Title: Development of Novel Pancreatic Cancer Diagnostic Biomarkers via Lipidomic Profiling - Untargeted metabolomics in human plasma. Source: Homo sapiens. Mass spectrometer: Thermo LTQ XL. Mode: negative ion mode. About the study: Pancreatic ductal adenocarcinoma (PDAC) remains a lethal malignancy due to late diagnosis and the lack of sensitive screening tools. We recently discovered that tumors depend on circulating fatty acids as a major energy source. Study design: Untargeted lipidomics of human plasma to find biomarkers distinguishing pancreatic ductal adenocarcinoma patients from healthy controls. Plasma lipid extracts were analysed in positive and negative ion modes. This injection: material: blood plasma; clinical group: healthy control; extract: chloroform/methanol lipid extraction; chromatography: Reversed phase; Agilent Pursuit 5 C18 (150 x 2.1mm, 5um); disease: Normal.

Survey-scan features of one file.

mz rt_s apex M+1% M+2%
91.004 470 1.0e4 - -
804.572 471 9.1e4 46 13
854.588 479 5.8e4 48 14
766.536 480 1.9e4 44 -
832.593 488 1.3e4 - -
115.225 491 6.2e3 - -
742.534 493 8.0e3 - -
830.586 494 8.9e4 46 -
774.540 498 9.3e3 - -
788.577 503 1.8e4 - -
157.011 503 1.1e4 - -
248.959 504 4.7e4 - -
316.946 504 1.4e4 - -
139.007 505 9.8e3 - -
818.587 506 1.2e4 - -
750.540 508 2.8e4 45 -
856.602 514 4.9e4 55 17
790.592 520 1.6e4 - -
157.011 523 1.5e4 - -
102.957 523 1.5e4 - -
726.540 523 2.0e4 - -
180.972 525 8.5e4 - -
316.946 525 3.6e4 - -
384.933 525 1.1e4 - -
248.959 526 9.4e4 - -
840.607 528 1.4e4 - -
112.985 529 4.0e5 - -
871.610 534 9.4e3 - -
803.624 535 7.3e4 46 -
162.982 538 2.6e4 - -
218.971 539 2.3e4 - -
250.143 539 1.5e4 - -
829.639 540 3.8e4 46 -
158.978 540 2.1e4 - -
118.992 540 2.0e4 - -
172.966 540 1.6e4 - -
832.602 544 4.2e4 49 -
128.974 546 5.4e4 - -
139.007 547 8.5e3 - -
232.987 552 1.1e4 - -
855.655 554 6.0e4 54 -
857.662 556 9.7e3 - -
638.569 557 1.5e4 - -
172.966 557 1.1e4 - -
157.011 567 1.8e4 - -
129.975 567 1.1e4 - -
343.993 568 3.1e4 - -
306.917 568 1.2e4 - -
664.585 573 1.3e4 - -
858.617 573 1.2e4 - -
690.600 576 2.4e4 - -
818.642 577 1.7e4 - -
113.989 577 1.3e4 - -
817.638 581 3.1e4 - -
844.658 581 1.1e4 - -
828.652 587 1.1e4 - -
139.007 592 1.1e4 - -
843.656 597 4.1e4 56 -
112.985 612 6.4e5 2 -
248.959 612 2.3e5 - -
316.946 612 1.3e5 - -
384.933 612 4.9e4 - -
238.931 612 2.8e4 - -
306.918 612 2.1e4 - -
174.955 612 2.1e4 - -
129.975 612 1.5e4 - -
104.954 612 1.3e4 - -
180.972 612 1.8e5 - -
102.957 612 4.1e4 - -
452.921 612 1.8e4 - -
170.944 612 1.5e4 - -
172.966 621 1.1e4 - -
831.654 624 5.2e4 - -
832.659 627 2.5e4 - -
102.975 627 1.1e4 - -
232.987 627 1.0e4 - -
128.974 631 3.2e4 - -
857.670 632 7.2e4 52 16
110.984 634 4.2e4 - -
139.007 635 9.1e3 - -
157.011 641 1.0e4 - -
384.934 641 1.0e4 - -
113.989 642 1.1e4 - -
113.989 653 1.3e4 - -
692.615 657 3.8e4 50 -
666.600 657 3.7e4 - -
113.989 662 1.5e4 - -
170.944 667 1.7e4 - -
129.975 668 1.8e4 - -
104.954 671 1.6e4 - -
157.011 671 1.5e4 - -
306.918 672 2.6e4 - -
384.933 673 5.8e4 - -
452.921 673 2.4e4 - -
242.943 674 1.3e4 - -
692.616 678 3.3e4 51 -
118.992 685 1.3e4 - -
845.670 687 5.3e4 54 -
218.971 688 1.4e4 - -
856.683 698 1.4e4 - -
238.931 706 4.7e4 - -
102.957 709 5.1e4 - -
174.955 709 3.6e4 - -
157.011 709 1.9e4 - -
104.954 709 1.8e4 - -
242.942 714 1.8e4 - -
680.616 719 4.9e4 48 -
384.933 720 8.1e4 - -
104.954 732 1.7e4 - -
248.959 735 3.1e5 - -
316.946 735 1.9e5 - -
306.917 735 3.5e4 - -
452.920 735 3.2e4 - -
129.975 735 2.3e4 - -
170.944 735 2.0e4 - -
374.905 735 1.6e4 - -
157.011 735 1.6e4 - -
172.966 749 1.3e4 - -
128.975 750 2.1e4 - -
859.686 753 7.3e4 52 -
110.984 755 3.0e4 - -
118.992 755 1.5e4 - -
218.971 757 1.9e4 - -
694.631 757 1.3e4 - -
694.631 789 1.3e5 48 -
162.982 789 2.0e4 - -
684.603 790 3.9e4 - -
249.963 801 1.6e4 - -
113.989 812 1.9e4 - -
162.982 815 2.9e4 - -
343.993 815 2.2e4 - -
249.963 826 1.5e4 - -
113.989 833 2.0e4 - -
708.647 833 1.9e4 - -
249.962 838 1.7e4 - -
343.992 843 1.5e4 - -
113.989 880 1.8e4 - -
162.982 948 2.7e4 - -
249.963 949 2.1e4 - -
162.982 968 1.7e4 - -
113.989 978 2.0e4 - -
162.982 988 1.8e4 - -
249.962 994 1.7e4 - -
374.905 1002 2.6e4 - -
306.918 1007 5.0e4 - -
240.928 1007 2.2e4 - -
170.944 1024 3.2e4 - -
104.954 1024 2.4e4 - -
139.007 1024 2.4e4 - -
343.993 1037 3.9e4 - -
316.946 1046 4.0e5 - -
452.921 1046 7.6e4 - -
249.963 1047 2.8e4 - -
384.933 1048 1.7e5 - -
158.978 1053 1.3e5 - -
226.965 1053 1.1e5 - -
378.917 1053 8.4e4 - -
294.952 1053 5.5e4 - -
128.975 1059 7.9e4 - -
343.993 1071 6.5e4 - -
164.927 1084 4.5e4 - -
164.927 1093 4.6e4 - -
91.004 1095 2.5e5 - -
164.927 1105 5.0e4 - -
226.965 1115 4.6e4 - -
91.004 1116 3.9e5 - -
378.916 1116 7.9e4 - -
140.986 1116 7.8e4 - -
91.004 1132 2.7e5 - -
89.024 1132 7.4e4 - -
140.986 1132 6.0e4 - -
